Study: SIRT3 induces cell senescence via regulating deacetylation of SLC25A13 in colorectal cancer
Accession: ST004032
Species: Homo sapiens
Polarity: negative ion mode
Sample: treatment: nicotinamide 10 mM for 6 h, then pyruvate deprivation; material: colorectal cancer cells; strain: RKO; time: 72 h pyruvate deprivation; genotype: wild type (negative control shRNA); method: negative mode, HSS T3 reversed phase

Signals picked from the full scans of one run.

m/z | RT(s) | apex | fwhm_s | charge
241.118 | 519 | 1.3e6 | 5 | -
189.039 | 519 | 3.2e5 | 5 | -
260.113 | 519 | 2.8e5 | 4 | -
224.920 | 519 | 2.1e5 | 71 | -
916.423 | 519 | 1.4e5 | 4 | -
392.181 | 519 | 1.2e5 | 8 | -
100.932 | 519 | 1.2e5 | 30 | -
293.113 | 520 | 3.5e5 | 4 | -
171.010 | 521 | 3.2e5 | 9 | -
364.150 | 521 | 3.1e5 | 4 | -
307.855 | 521 | 3.0e5 | 96 | -
669.290 | 521 | 2.6e5 | 4 | -
301.139 | 521 | 2.3e5 | 4 | -
216.875 | 522 | 2.9e5 | 34 | -
131.070 | 523 | 4.1e5 | 6 | -
549.164 | 524 | 3.1e5 | 5 | -
247.117 | 524 | 2.0e5 | 6 | -
291.880 | 524 | 1.9e5 | 8 | -
281.946 | 524 | 1.5e5 | 8 | -
186.112 | 525 | 1.4e6 | 4 | -
178.049 | 525 | 9.5e5 | 6 | -
514.323 | 525 | 9.1e5 | 5 | 1
128.016 | 525 | 6.7e5 | 6 | -
264.943 | 525 | 6.0e5 | 9 | -
233.005 | 525 | 5.7e5 | 8 | -
249.996 | 525 | 5.5e5 | 8 | -
497.333 | 525 | 5.0e5 | 5 | -
309.941 | 525 | 3.8e5 | 8 | -
321.108 | 525 | 3.6e5 | 4 | -
172.006 | 525 | 2.5e5 | 6 | -
353.027 | 525 | 2.0e5 | 5 | -
325.860 | 525 | 2.0e5 | 6 | -
126.000 | 526 | 3.9e5 | 6 | -
169.990 | 526 | 3.2e5 | 4 | -
422.192 | 526 | 2.8e5 | 5 | -
193.072 | 526 | 2.1e5 | 34 | -
236.929 | 526 | 1.8e5 | 45 | -
301.158 | 526 | 1.6e5 | 4 | -
254.988 | 526 | 1.3e5 | 7 | -
289.883 | 527 | 3.7e5 | 8 | -
327.857 | 527 | 1.9e5 | 7 | -
305.946 | 527 | 1.8e5 | 8 | -
154.024 | 527 | 1.4e5 | 46 | -
218.048 | 527 | 1.3e5 | 5 | -
182.044 | 528 | 5.0e5 | 6 | -
240.050 | 528 | 1.8e5 | 4 | -
181.013 | 528 | 1.3e5 | 11 | -
257.059 | 529 | 2.8e5 | 4 | -
215.091 | 529 | 1.4e5 | 42 | -
275.103 | 530 | 4.1e5 | 4 | -
245.894 | 530 | 2.8e5 | 43 | -
207.917 | 531 | 4.2e5 | 129 | -
548.145 | 531 | 2.6e5 | 8 | -
179.935 | 531 | 1.4e5 | 95 | -
548.201 | 532 | 7.7e5 | 4 | 1
348.858 | 532 | 2.6e5 | 121 | -
309.855 | 532 | 2.1e5 | 96 | -
227.893 | 532 | 1.8e5 | 65 | -
243.898 | 533 | 6.8e5 | 58 | -
241.898 | 533 | 5.5e5 | 42 | -
257.113 | 533 | 2.2e5 | 7 | -
276.087 | 533 | 1.9e5 | 4 | -
206.971 | 533 | 1.7e5 | 47 | -
213.076 | 533 | 1.5e5 | 27 | -
224.907 | 534 | 3.1e5 | 42 | -
358.197 | 534 | 2.7e5 | 4 | -
380.156 | 535 | 2.3e5 | 3 | -
209.917 | 536 | 1.9e5 | 128 | -
259.021 | 536 | 1.2e5 | 21 | -
214.879 | 537 | 1.0e6 | 60 | -
209.044 | 537 | 2.5e5 | 5 | -
479.159 | 537 | 2.1e5 | 5 | -
172.096 | 539 | 1.7e6 | 5 | -
260.053 | 539 | 8.7e5 | 5 | -
277.043 | 539 | 2.7e5 | 4 | -
337.996 | 539 | 2.3e5 | 4 | -
291.990 | 539 | 2.0e5 | 4 | -
293.991 | 539 | 1.7e5 | 4 | -
474.109 | 539 | 1.6e5 | 8 | -
434.195 | 539 | 1.4e5 | 5 | -
347.133 | 539 | 1.4e5 | 4 | -
131.070 | 541 | 8.5e5 | 7 | -
202.107 | 542 | 1.8e6 | 7 | 1
470.158 | 542 | 2.7e5 | 4 | -
181.013 | 542 | 1.3e5 | 8 | -
253.071 | 543 | 5.3e5 | 5 | -
226.107 | 543 | 4.8e5 | 5 | -
189.076 | 544 | 2.4e5 | 59 | -
217.107 | 544 | 2.3e5 | 6 | -
179.033 | 545 | 7.2e5 | 8 | -
374.174 | 545 | 6.4e5 | 4 | 1
437.169 | 545 | 2.1e5 | 4 | -
183.065 | 546 | 1.1e6 | 5 | -
315.173 | 546 | 3.6e5 | 5 | -
135.043 | 547 | 3.4e5 | 7 | -
460.174 | 547 | 2.9e5 | 7 | -
133.050 | 547 | 1.8e5 | 16 | -
359.134 | 547 | 1.2e5 | 11 | -
225.060 | 548 | 8.5e5 | 255 | -
261.133 | 548 | 3.7e5 | 6 | -
545.263 | 548 | 2.4e5 | 5 | -
271.067 | 548 | 2.0e5 | 4 | -
240.086 | 548 | 1.6e5 | 4 | -
230.102 | 548 | 1.4e5 | 8 | -
141.065 | 548 | 1.2e5 | 93 | -
438.132 | 549 | 4.0e5 | 5 | -
257.048 | 550 | 1.6e5 | 22 | -
480.143 | 551 | 2.3e5 | 4 | -
200.128 | 551 | 1.8e5 | 4 | -
206.081 | 552 | 1.7e6 | 4 | -
129.054 | 552 | 1.4e6 | 11 | 1
185.080 | 552 | 1.0e6 | 8 | -
458.104 | 552 | 3.4e5 | 14 | -
141.090 | 552 | 2.0e5 | 4 | -
236.091 | 553 | 1.4e6 | 6 | -
452.148 | 553 | 3.5e5 | 5 | -
370.106 | 553 | 2.8e5 | 5 | -
375.098 | 553 | 2.5e5 | 5 | -
244.064 | 553 | 2.1e5 | 4 | -
194.081 | 553 | 1.8e5 | 7 | -
107.023 | 554 | 1.6e6 | 110 | -
136.050 | 554 | 1.6e6 | 109 | 1
95.023 | 554 | 1.3e6 | 122 | -
113.034 | 554 | 1.3e6 | 7 | -
96.007 | 554 | 1.3e6 | 15 | -
99.018 | 554 | 1.2e6 | 21 | -
134.034 | 554 | 1.2e6 | 125 | 1
164.045 | 554 | 1.2e6 | 8 | -
148.050 | 554 | 1.2e6 | 116 | -
108.018 | 554 | 1.1e6 | 15 | -
123.018 | 554 | 1.0e6 | 8 | -
137.034 | 554 | 1.0e6 | 93 | -
140.045 | 554 | 9.2e5 | 74 | -
152.045 | 554 | 9.2e5 | 9 | -
86.023 | 554 | 9.1e5 | 83 | -
155.044 | 554 | 8.3e5 | 86 | -
121.039 | 554 | 7.6e5 | 13 | -
138.029 | 554 | 7.4e5 | 8 | -
150.029 | 554 | 7.2e5 | 20 | -
126.029 | 554 | 6.5e5 | 133 | -
91.028 | 554 | 6.4e5 | 30 | -
93.008 | 554 | 6.1e5 | 141 | -
153.029 | 554 | 6.0e5 | 20 | -
129.029 | 554 | 5.9e5 | 8 | -
179.055 | 554 | 5.9e5 | 164 | -
180.040 | 554 | 5.7e5 | 4 | -
127.049 | 554 | 5.7e5 | 82 | -
166.060 | 554 | 5.6e5 | 82 | -
119.023 | 554 | 5.6e5 | 12 | -
175.061 | 554 | 5.6e5 | 20 | -
139.049 | 554 | 5.4e5 | 10 | -
112.002 | 554 | 5.2e5 | 6 | -
110.023 | 554 | 5.1e5 | 12 | -
168.040 | 554 | 5.0e5 | 4 | -
182.055 | 554 | 4.7e5 | 9 | -
135.018 | 554 | 4.5e5 | 6 | -
97.039 | 554 | 4.4e5 | 10 | -
178.061 | 554 | 4.3e5 | 16 | -
170.055 | 554 | 4.1e5 | 4 | -
120.018 | 554 | 4.0e5 | 14 | -
154.060 | 554 | 3.9e5 | 9 | -
143.044 | 554 | 3.8e5 | 6 | -
126.018 | 554 | 3.8e5 | 7 | -
209.065 | 554 | 3.7e5 | 143 | -
194.056 | 554 | 3.6e5 | 7 | -
146.034 | 554 | 3.6e5 | 21 | -
112.039 | 554 | 3.6e5 | 89 | -
151.049 | 554 | 3.6e5 | 79 | -
115.013 | 554 | 3.5e5 | 4 | -
221.067 | 554 | 3.5e5 | 8 | -
109.002 | 554 | 3.5e5 | 7 | -
162.066 | 554 | 3.2e5 | 89 | -
160.050 | 554 | 3.1e5 | 72 | -
97.002 | 554 | 3.1e5 | 11 | -
159.039 | 554 | 3.1e5 | 7 | -
193.072 | 554 | 3.1e5 | 17 | -
176.045 | 554 | 3.0e5 | 15 | -
162.029 | 554 | 3.0e5 | 10 | -
210.051 | 554 | 2.9e5 | 6 | -
198.050 | 554 | 2.9e5 | 6 | -
214.046 | 554 | 2.8e5 | 4 | -
239.077 | 554 | 2.8e5 | 5 | -
205.071 | 554 | 2.8e5 | 89 | -
98.034 | 554 | 2.6e5 | 21 | -
157.024 | 554 | 2.6e5 | 7 | -
149.034 | 554 | 2.6e5 | 10 | -
156.040 | 554 | 2.5e5 | 10 | -
237.061 | 554 | 2.5e5 | 15 | -
173.045 | 554 | 2.5e5 | 84 | -
185.055 | 554 | 2.5e5 | 8 | -
165.040 | 554 | 2.5e5 | 8 | -
212.066 | 554 | 2.5e5 | 6 | -
157.060 | 554 | 2.5e5 | 114 | -
184.071 | 554 | 2.4e5 | 8 | -
173.055 | 554 | 2.3e5 | 121 | -
132.018 | 554 | 2.3e5 | 44 | -
169.024 | 554 | 2.2e5 | 6 | -
200.066 | 554 | 2.2e5 | 11 | -
180.076 | 554 | 2.1e5 | 8 | -
166.024 | 554 | 2.1e5 | 11 | -
